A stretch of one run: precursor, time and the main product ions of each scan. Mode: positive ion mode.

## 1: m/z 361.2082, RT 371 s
WEAK, below 15%: 60.0806
STRONG, above 15% of base peak: 104.1069

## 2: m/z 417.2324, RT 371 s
WEAK, below 15%: 60.0850; 101.0584; 104.1069
STRONG, above 15% of base peak: 160.1323

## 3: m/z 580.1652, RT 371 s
WEAK, below 15%: 104.1069; 160.1270; 220.9986; 221.0195; 258.1144; 281.0854; 322.0433; 323.0655; 458.0784; 537.1668; 580.1643
STRONG, above 15% of base peak: 258.1009; 280.0897

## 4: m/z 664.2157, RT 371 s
WEAK, below 15%: 104.1041; 207.2016; 221.0111; 281.0948; 294.1032; 302.0753; 361.1940; 361.2287; 407.0826; 456.0625; 500.1080; 537.2417; 545.1462; 559.1462
STRONG, above 15% of base peak: 280.0897; 407.1279; 456.0865; 537.1798

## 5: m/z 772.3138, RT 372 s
WEAK, below 15%: 104.1041; 258.1122; 361.2153
STRONG, above 15% of base peak: 515.2069

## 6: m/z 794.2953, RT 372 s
WEAK, below 15%: 104.1069; 280.0920; 361.2127
STRONG, above 15% of base peak: 537.1928; 794.2993

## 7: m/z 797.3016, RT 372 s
WEAK, below 15%: 104.1012; 281.1019; 282.0875; 537.2352; 538.1638; 538.2421; 539.1618; 539.1814; 794.2557; 794.3468
STRONG, above 15% of base peak: 280.0826; 537.1896; 538.2128; 539.1879; 540.1640; 540.1967; 794.3032; 797.3080

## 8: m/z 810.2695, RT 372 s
WEAK, below 15%: 104.1084; 361.2153
STRONG, above 15% of base peak: 296.0584; 553.1547; 810.2758

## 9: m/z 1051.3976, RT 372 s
WEAK, below 15%: 537.1896
STRONG, above 15% of base peak: 794.3072; 1051.4067

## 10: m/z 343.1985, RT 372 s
WEAK, below 15%: 56.0486; 71.0713
STRONG, above 15% of base peak: 86.0945

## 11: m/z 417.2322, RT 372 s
WEAK, below 15%: 60.0795; 101.0556
STRONG, above 15% of base peak: 160.1270

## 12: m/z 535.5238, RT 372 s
STRONG, above 15% of base peak: 104.1069; 105.1044; 160.1377; 221.0153; 280.0826

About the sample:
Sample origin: Homo sapiens
Mass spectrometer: ABI Sciex 6600 TripleTOF
Sample: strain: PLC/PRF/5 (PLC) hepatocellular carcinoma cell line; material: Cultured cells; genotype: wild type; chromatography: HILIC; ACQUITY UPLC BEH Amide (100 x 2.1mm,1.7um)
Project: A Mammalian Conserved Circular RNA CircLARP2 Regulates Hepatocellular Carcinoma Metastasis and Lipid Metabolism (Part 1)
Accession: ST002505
